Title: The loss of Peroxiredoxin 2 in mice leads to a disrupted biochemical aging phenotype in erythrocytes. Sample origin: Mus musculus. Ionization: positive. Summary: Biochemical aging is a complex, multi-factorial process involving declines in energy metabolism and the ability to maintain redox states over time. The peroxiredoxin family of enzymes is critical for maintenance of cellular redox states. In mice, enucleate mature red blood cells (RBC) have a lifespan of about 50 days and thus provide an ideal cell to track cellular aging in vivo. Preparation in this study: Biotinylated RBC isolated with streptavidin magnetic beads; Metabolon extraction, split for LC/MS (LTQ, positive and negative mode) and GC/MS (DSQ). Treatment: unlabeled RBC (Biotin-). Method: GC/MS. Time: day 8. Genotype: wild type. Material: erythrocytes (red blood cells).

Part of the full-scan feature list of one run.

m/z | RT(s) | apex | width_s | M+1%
66.1 | 756 | 7.5e4 | 2 | -
129.2 | 756 | 7.1e4 | 3 | -
107.1 | 756 | 6.9e4 | 1 | -
105.9 | 756 | 6.7e4 | 2 | -
130.7 | 756 | 6.4e4 | 2 | -
132.9 | 756 | 8.4e4 | 2 | -
311.3 | 756 | 6.5e4 | 1 | -
72.4 | 757 | 1.7e5 | 1 | -
283.1 | 758 | 6.8e4 | 3 | -
95.4 | 759 | 9.2e4 | 1 | -
57.1 | 759 | 6.8e4 | 3 | -
56.0 | 759 | 7.9e4 | 1 | -
131.1 | 761 | 7.0e4 | 1 | -
71.2 | 762 | 6.2e4 | 2 | -
77.1 | 762 | 7.2e4 | 4 | -
193.1 | 763 | 6.9e4 | 4 | -
318.1 | 763 | 9.9e4 | 1 | -
299.2 | 763 | 9.8e4 | 3 | -
341.1 | 763 | 6.3e4 | 2 | -
74.2 | 763 | 9.1e4 | 4 | -
96.1 | 764 | 8.8e4 | 2 | -
133.1 | 764 | 9.2e4 | 1 | -
282.3 | 765 | 8.2e4 | 1 | -
129.1 | 765 | 6.4e4 | 2 | -
221.2 | 766 | 8.8e4 | 3 | -
69.1 | 766 | 8.2e4 | 1 | -
76.9 | 767 | 8.7e4 | 2 | -
95.1 | 767 | 6.2e4 | 2 | -
146.3 | 768 | 7.0e4 | 1 | -
55.1 | 768 | 8.1e4 | 2 | -
72.2 | 769 | 8.2e4 | 4 | -
149.1 | 769 | 8.1e4 | 2 | -
206.4 | 770 | 1.8e5 | 3 | -
77.0 | 770 | 7.9e4 | 2 | -
325.0 | 771 | 6.8e4 | 2 | -
132.8 | 771 | 8.8e4 | 2 | -
341.1 | 771 | 6.3e4 | 4 | -
230.2 | 771 | 8.7e4 | 2 | -
246.2 | 771 | 7.1e4 | 2 | -
204.2 | 771 | 6.7e4 | 1 | -
146.3 | 771 | 6.6e4 | 2 | -
245.2 | 772 | 2.0e5 | 1 | -
243.2 | 772 | 7.5e4 | 1 | -
205.2 | 772 | 6.6e4 | 3 | -
148.5 | 772 | 8.4e4 | 1 | -
280.5 | 772 | 6.9e4 | 3 | -
191.1 | 773 | 1.1e5 | 4 | -
133.0 | 773 | 1.0e5 | 5 | -
355.0 | 773 | 8.8e4 | 1 | -
221.1 | 773 | 7.4e4 | 2 | -
282.1 | 774 | 6.9e4 | 4 | -
74.6 | 774 | 6.2e4 | 2 | -
148.1 | 774 | 7.6e4 | 4 | -
206.5 | 775 | 1.1e5 | 1 | -
69.0 | 776 | 7.5e4 | 2 | -
72.4 | 776 | 1.2e5 | 3 | -
193.1 | 776 | 7.3e4 | 3 | -
326.9 | 776 | 6.5e4 | 2 | -
221.1 | 777 | 7.4e4 | 2 | -
205.9 | 777 | 8.0e4 | 2 | -
74.3 | 777 | 7.6e4 | 1 | -
341.1 | 778 | 9.6e4 | 1 | -
93.0 | 779 | 1.1e5 | 3 | -
299.2 | 779 | 1.1e5 | 5 | 33
149.0 | 779 | 7.1e4 | 1 | -
72.4 | 779 | 1.3e5 | 2 | -
96.1 | 780 | 8.5e4 | 3 | -
282.1 | 780 | 9.2e4 | 3 | -
131.3 | 780 | 7.8e4 | 1 | -
205.0 | 780 | 6.5e4 | 2 | -
86.1 | 781 | 7.1e4 | 1 | -
325.1 | 781 | 6.4e4 | 2 | -
133.2 | 781 | 7.7e4 | 2 | -
206.1 | 781 | 1.2e5 | 1 | -
205.2 | 783 | 8.2e4 | 1 | -
72.0 | 784 | 7.9e4 | 1 | -
72.4 | 784 | 1.2e5 | 2 | -
77.2 | 784 | 1.0e5 | 2 | -
67.1 | 784 | 8.9e4 | 1 | -
117.1 | 784 | 8.7e4 | 2 | -
133.1 | 784 | 3.0e5 | 1 | 18
69.1 | 784 | 1.8e5 | 1 | -
329.5 | 784 | 1.4e5 | 1 | -
134.3 | 784 | 1.3e5 | 2 | -
85.2 | 784 | 1.2e5 | 1 | -
119.2 | 784 | 1.2e5 | 1 | -
132.1 | 784 | 1.2e5 | 1 | -
78.1 | 784 | 1.1e5 | 1 | -
65.1 | 784 | 1.0e5 | 1 | -
70.1 | 784 | 1.0e5 | 1 | -
341.1 | 784 | 1.0e5 | 2 | -
83.1 | 784 | 9.7e4 | 1 | -
79.1 | 784 | 9.2e4 | 1 | -
106.1 | 784 | 8.6e4 | 1 | -
89.3 | 784 | 8.2e4 | 2 | -
97.2 | 784 | 7.4e4 | 1 | -
208.4 | 784 | 7.3e4 | 2 | -
104.1 | 784 | 2.0e5 | 1 | -
90.1 | 784 | 1.5e5 | 1 | -
146.7 | 785 | 1.1e5 | 3 | -
206.0 | 785 | 6.9e4 | 1 | -
299.2 | 786 | 8.4e4 | 4 | -
147.6 | 786 | 1.3e5 | 3 | -
372.2 | 786 | 7.8e4 | 1 | 23
221.1 | 786 | 6.8e4 | 3 | -
280.7 | 786 | 1.0e5 | 1 | -
193.2 | 786 | 7.1e4 | 2 | -
205.1 | 787 | 6.2e4 | 2 | -
149.1 | 787 | 1.6e5 | 1 | -
71.2 | 787 | 9.6e4 | 1 | -
55.1 | 787 | 6.6e4 | 5 | -
96.5 | 789 | 6.4e4 | 2 | -
299.2 | 789 | 1.0e5 | 1 | 7
148.1 | 790 | 8.3e4 | 6 | -
79.3 | 790 | 8.2e4 | 1 | -
129.1 | 790 | 6.8e4 | 2 | -
77.0 | 790 | 8.2e4 | 2 | -
146.5 | 791 | 1.3e5 | 2 | -
282.1 | 791 | 1.0e5 | 3 | -
281.2 | 791 | 2.2e5 | 3 | -
96.1 | 791 | 9.4e4 | 5 | -
93.1 | 791 | 9.2e4 | 6 | -
282.4 | 792 | 8.2e4 | 2 | -
309.3 | 792 | 1.0e5 | 3 | -
74.2 | 792 | 8.9e4 | 7 | -
78.0 | 792 | 6.2e4 | 2 | -
146.4 | 793 | 8.6e4 | 2 | -
206.4 | 793 | 1.7e5 | 2 | -
221.3 | 793 | 9.4e4 | 1 | -
340.9 | 794 | 9.1e4 | 2 | -
191.1 | 795 | 1.2e5 | 1 | -
282.1 | 795 | 8.8e4 | 2 | -
131.0 | 795 | 7.7e4 | 1 | -
221.1 | 796 | 1.0e5 | 1 | -
206.2 | 796 | 9.0e4 | 2 | -
72.5 | 796 | 1.5e5 | 3 | -
129.2 | 796 | 8.7e4 | 1 | -
355.2 | 797 | 7.2e4 | 2 | -
96.1 | 797 | 9.3e4 | 3 | -
193.1 | 798 | 7.6e4 | 7 | -
204.8 | 798 | 6.5e4 | 2 | -
131.0 | 798 | 6.1e4 | 3 | -
283.1 | 799 | 6.2e4 | 2 | -
206.5 | 799 | 1.5e5 | 2 | -
267.0 | 799 | 7.4e4 | 2 | -
133.1 | 799 | 8.7e4 | 2 | -
327.3 | 800 | 6.5e4 | 2 | -
205.3 | 800 | 7.9e4 | 2 | -
55.1 | 800 | 7.0e4 | 3 | -
280.7 | 801 | 1.1e5 | 2 | -
193.2 | 802 | 9.2e4 | 2 | -
149.1 | 802 | 6.7e4 | 6 | -
74.1 | 802 | 1.0e5 | 2 | -
325.0 | 802 | 7.1e4 | 2 | -
59.0 | 802 | 6.5e4 | 3 | -
221.2 | 802 | 9.9e4 | 3 | -
146.4 | 802 | 7.9e4 | 2 | -
342.1 | 802 | 7.3e4 | 1 | -
132.1 | 802 | 6.8e4 | 1 | -
156.2 | 802 | 6.8e4 | 1 | -
206.4 | 803 | 1.6e5 | 1 | -
148.2 | 803 | 1.0e5 | 2 | -
221.0 | 803 | 8.5e4 | 2 | -
192.0 | 803 | 6.5e4 | 3 | -
266.9 | 803 | 8.1e4 | 2 | -
205.6 | 803 | 7.2e4 | 4 | -
96.1 | 804 | 1.2e5 | 4 | -
117.2 | 804 | 6.6e4 | 1 | -
299.2 | 804 | 8.5e4 | 5 | -
311.2 | 804 | 7.6e4 | 2 | -
209.1 | 805 | 1.2e5 | 3 | -
146.6 | 805 | 1.1e5 | 2 | -
267.2 | 805 | 8.9e4 | 2 | -
191.1 | 806 | 1.2e5 | 4 | -
221.1 | 807 | 9.9e4 | 4 | -
204.5 | 807 | 6.9e4 | 2 | -
209.0 | 807 | 1.4e5 | 3 | -
146.3 | 807 | 7.7e4 | 1 | -
355.1 | 807 | 6.3e4 | 2 | -
209.4 | 808 | 9.0e4 | 1 | -
96.0 | 808 | 7.6e4 | 3 | -
205.2 | 808 | 6.3e4 | 1 | -
280.5 | 808 | 7.5e4 | 3 | -
206.2 | 810 | 1.2e5 | 3 | -
283.2 | 810 | 7.9e4 | 4 | -
72.5 | 810 | 2.0e5 | 3 | -
311.1 | 810 | 9.4e4 | 4 | -
117.0 | 810 | 6.5e4 | 1 | -
429.2 | 811 | 7.7e4 | 1 | -
355.0 | 811 | 6.5e4 | 3 | -
311.5 | 812 | 6.7e4 | 1 | -
325.0 | 812 | 6.8e4 | 3 | -
205.6 | 812 | 1.2e5 | 2 | -
149.1 | 812 | 9.6e4 | 2 | -
283.2 | 813 | 1.1e5 | 1 | -
253.2 | 815 | 6.9e4 | 2 | -
311.4 | 815 | 6.2e4 | 1 | -
95.7 | 815 | 8.8e4 | 3 | -
134.9 | 815 | 6.4e4 | 2 | -
355.2 | 816 | 1.1e5 | 2 | -
146.3 | 816 | 9.7e4 | 2 | -
340.4 | 816 | 9.2e4 | 1 | -
299.1 | 816 | 9.1e4 | 5 | -
429.1 | 816 | 1.2e5 | 2 | 31
59.1 | 816 | 6.3e4 | 2 | -
221.2 | 816 | 9.6e4 | 4 | -
355.9 | 816 | 8.0e4 | 1 | -
148.0 | 817 | 7.1e4 | 2 | -
203.2 | 817 | 1.8e5 | 1 | -
193.1 | 817 | 1.1e5 | 2 | -
205.3 | 817 | 7.1e4 | 3 | -
69.2 | 817 | 6.4e4 | 3 | -
282.2 | 818 | 1.0e5 | 2 | -
192.0 | 818 | 7.4e4 | 2 | -
193.3 | 819 | 9.1e4 | 1 | -
325.1 | 819 | 7.0e4 | 5 | -
190.3 | 819 | 6.6e4 | 2 | -
205.2 | 819 | 9.6e4 | 3 | -
72.6 | 820 | 3.0e5 | 2 | -
282.2 | 820 | 8.6e4 | 2 | -
117.2 | 820 | 7.9e4 | 1 | -
206.3 | 822 | 1.3e5 | 11 | -
96.1 | 822 | 1.2e5 | 3 | -
133.0 | 822 | 1.2e5 | 1 | -
267.1 | 822 | 7.7e4 | 3 | -
204.8 | 823 | 6.4e4 | 2 | -
146.5 | 823 | 6.4e4 | 3 | -
71.9 | 823 | 6.7e4 | 5 | -
299.2 | 824 | 9.6e4 | 2 | -
221.1 | 825 | 8.9e4 | 3 | -
265.0 | 825 | 7.3e4 | 2 | -
325.0 | 825 | 7.6e4 | 3 | -
325.2 | 825 | 8.2e4 | 2 | -
193.2 | 826 | 1.1e5 | 2 | -
354.8 | 826 | 6.6e4 | 2 | -
135.2 | 827 | 7.8e4 | 4 | -
343.2 | 827 | 7.1e4 | 2 | -
192.8 | 828 | 1.0e5 | 2 | -
116.7 | 828 | 6.2e4 | 2 | -
72.4 | 828 | 2.2e5 | 5 | -
327.1 | 828 | 8.7e4 | 1 | -
206.0 | 828 | 8.8e4 | 4 | -
191.2 | 829 | 1.6e5 | 2 | -
205.3 | 829 | 9.8e4 | 1 | -
132.2 | 829 | 6.8e4 | 2 | -
280.4 | 829 | 9.3e4 | 1 | -
355.1 | 829 | 8.3e4 | 2 | 37
429.1 | 830 | 8.1e4 | 2 | -
282.3 | 830 | 6.9e4 | 1 | -
146.7 | 830 | 1.6e5 | 5 | -
55.1 | 830 | 6.5e4 | 3 | -
133.0 | 830 | 1.1e5 | 2 | -
129.0 | 830 | 6.7e4 | 2 | -
77.0 | 831 | 7.8e4 | 4 | -
394.3 | 831 | 7.8e4 | 1 | -
342.1 | 831 | 1.1e5 | 2 | -
144.3 | 831 | 9.5e4 | 1 | -
131.0 | 831 | 8.6e4 | 2 | -
116.1 | 831 | 6.4e4 | 1 | -
74.1 | 832 | 1.0e5 | 5 | -
118.9 | 832 | 8.2e4 | 2 | -
149.1 | 832 | 8.5e4 | 3 | -
69.1 | 832 | 8.2e4 | 2 | -
163.1 | 833 | 6.3e4 | 2 | -
280.6 | 833 | 1.4e5 | 2 | -
145.9 | 833 | 8.6e4 | 2 | -
148.2 | 834 | 9.2e4 | 3 | -
279.9 | 834 | 7.8e4 | 2 | -
325.3 | 834 | 6.8e4 | 3 | -
95.2 | 834 | 6.8e4 | 2 | -
309.3 | 834 | 6.6e4 | 2 | -
206.3 | 834 | 1.9e5 | 2 | -
77.0 | 834 | 7.7e4 | 2 | -
97.1 | 834 | 7.4e4 | 1 | -
204.9 | 834 | 7.0e4 | 1 | -
355.2 | 835 | 9.9e4 | 2 | -
299.1 | 835 | 8.6e4 | 2 | -
72.2 | 835 | 1.3e5 | 1 | -
117.2 | 835 | 9.9e4 | 1 | -
74.1 | 835 | 1.2e5 | 2 | -
132.8 | 835 | 1.1e5 | 3 | -
280.7 | 836 | 1.4e5 | 1 | -
429.2 | 836 | 8.7e4 | 1 | -
146.3 | 836 | 8.8e4 | 4 | -
69.2 | 836 | 7.6e4 | 4 | -
135.1 | 836 | 7.0e4 | 9 | -
340.2 | 836 | 6.6e4 | 2 | -
148.2 | 837 | 8.6e4 | 3 | -
211.1 | 837 | 6.3e4 | 1 | -
77.3 | 837 | 6.2e4 | 2 | -
210.3 | 837 | 8.2e4 | 1 | -
72.4 | 838 | 1.5e5 | 2 | -
95.4 | 838 | 7.9e4 | 2 | -
429.3 | 838 | 7.4e4 | 5 | -
204.6 | 838 | 6.3e4 | 1 | -
429.0 | 839 | 9.9e4 | 2 | -
267.1 | 839 | 9.7e4 | 6 | -
177.0 | 839 | 6.6e4 | 5 | -
325.1 | 839 | 8.3e4 | 7 | -
129.2 | 839 | 6.3e4 | 2 | -
342.4 | 839 | 7.9e4 | 1 | -
282.9 | 840 | 8.4e4 | 4 | -
299.2 | 841 | 9.1e4 | 2 | -
355.0 | 842 | 7.6e4 | 2 | -
355.2 | 843 | 1.1e5 | 1 | -
96.9 | 843 | 8.3e4 | 1 | -
192.1 | 843 | 7.8e4 | 4 | -
205.8 | 843 | 1.4e5 | 2 | -
177.1 | 843 | 8.3e4 | 1 | -
191.3 | 843 | 1.3e5 | 2 | -
146.6 | 843 | 1.1e5 | 2 | -
280.0 | 843 | 6.3e4 | 3 | -
95.0 | 844 | 6.6e4 | 2 | -
415.1 | 844 | 6.3e4 | 2 | -
343.1 | 845 | 9.7e4 | 3 | -
93.0 | 845 | 7.3e4 | 2 | -
430.3 | 845 | 6.1e4 | 1 | -
72.4 | 845 | 2.4e5 | 2 | -
342.1 | 845 | 1.3e5 | 3 | -
280.5 | 845 | 1.1e5 | 3 | -
251.2 | 845 | 6.8e4 | 3 | -
299.2 | 845 | 1.0e5 | 2 | -
131.3 | 846 | 7.3e4 | 1 | -
119.1 | 846 | 8.7e4 | 2 | -
206.3 | 846 | 2.4e5 | 5 | -
220.7 | 846 | 7.8e4 | 3 | -
95.1 | 847 | 7.3e4 | 1 | -
55.1 | 847 | 6.5e4 | 4 | -
205.9 | 848 | 1.4e5 | 3 | -
177.0 | 848 | 6.4e4 | 4 | -
325.2 | 848 | 8.5e4 | 2 | -
58.9 | 848 | 6.8e4 | 3 | -
342.3 | 849 | 7.1e4 | 1 | -
340.5 | 849 | 1.1e5 | 2 | -
204.6 | 849 | 6.5e4 | 4 | -
266.9 | 849 | 1.2e5 | 2 | -
326.1 | 849 | 7.7e4 | 2 | -
328.0 | 850 | 7.0e4 | 2 | -
119.2 | 850 | 6.5e4 | 1 | -
117.0 | 850 | 8.7e4 | 1 | -
197.1 | 850 | 7.5e4 | 1 | -
77.1 | 851 | 9.2e4 | 1 | -
149.1 | 851 | 7.4e4 | 3 | -
61.2 | 851 | 6.3e4 | 1 | -
343.0 | 851 | 9.7e4 | 2 | -
195.3 | 851 | 7.3e4 | 1 | -
72.1 | 852 | 1.6e5 | 1 | -
295.1 | 852 | 7.2e4 | 2 | -
429.1 | 852 | 1.2e5 | 8 | -
414.8 | 852 | 6.4e4 | 2 | -
280.1 | 853 | 8.3e4 | 2 | -
132.3 | 853 | 6.5e4 | 3 | -
340.4 | 853 | 8.9e4 | 2 | -
268.2 | 853 | 8.0e4 | 2 | -
325.7 | 854 | 9.2e4 | 1 | -
266.7 | 854 | 8.9e4 | 2 | -
145.2 | 854 | 6.2e4 | 3 | -
149.1 | 855 | 9.7e4 | 1 | -
324.7 | 855 | 8.9e4 | 4 | -
205.4 | 855 | 1.1e5 | 3 | -
326.0 | 855 | 9.8e4 | 1 | -
251.1 | 856 | 9.2e4 | 4 | -
431.1 | 856 | 7.2e4 | 1 | -
69.1 | 856 | 6.8e4 | 2 | -
55.2 | 856 | 6.8e4 | 3 | -
416.3 | 856 | 6.8e4 | 1 | -
205.2 | 856 | 9.0e4 | 1 | -
194.1 | 856 | 7.0e4 | 1 | -
343.2 | 857 | 1.0e5 | 2 | -
354.9 | 857 | 9.2e4 | 1 | -
267.1 | 857 | 1.2e5 | 5 | -
135.0 | 857 | 1.2e5 | 3 | -
204.7 | 857 | 9.1e4 | 2 | -
299.2 | 858 | 1.0e5 | 2 | -
117.1 | 858 | 8.5e4 | 6 | -
119.1 | 858 | 8.3e4 | 3 | -
279.5 | 858 | 6.3e4 | 1 | -
206.2 | 859 | 2.0e5 | 5 | -
354.8 | 859 | 1.2e5 | 2 | -
210.1 | 859 | 6.2e4 | 1 | -
355.1 | 859 | 1.2e5 | 15 | -
76.9 | 859 | 7.4e4 | 3 | -
222.4 | 859 | 8.4e4 | 3 | -
205.8 | 860 | 1.4e5 | 3 | -
58.0 | 860 | 7.2e4 | 1 | -
280.4 | 860 | 1.1e5 | 3 | -
149.1 | 860 | 8.3e4 | 5 | -
190.4 | 860 | 8.2e4 | 2 | -
71.3 | 860 | 6.2e4 | 2 | -
204.1 | 861 | 6.7e4 | 2 | -
95.2 | 861 | 6.3e4 | 1 | -
204.9 | 861 | 1.3e5 | 3 | -
283.1 | 861 | 1.6e5 | 6 | -
220.6 | 862 | 8.9e4 | 1 | -
92.9 | 862 | 8.0e4 | 1 | -
135.3 | 862 | 6.2e4 | 1 | -
328.3 | 862 | 7.6e4 | 1 | -
249.1 | 863 | 8.0e4 | 4 | -
268.2 | 863 | 7.1e4 | 4 | -
95.1 | 863 | 6.9e4 | 3 | -
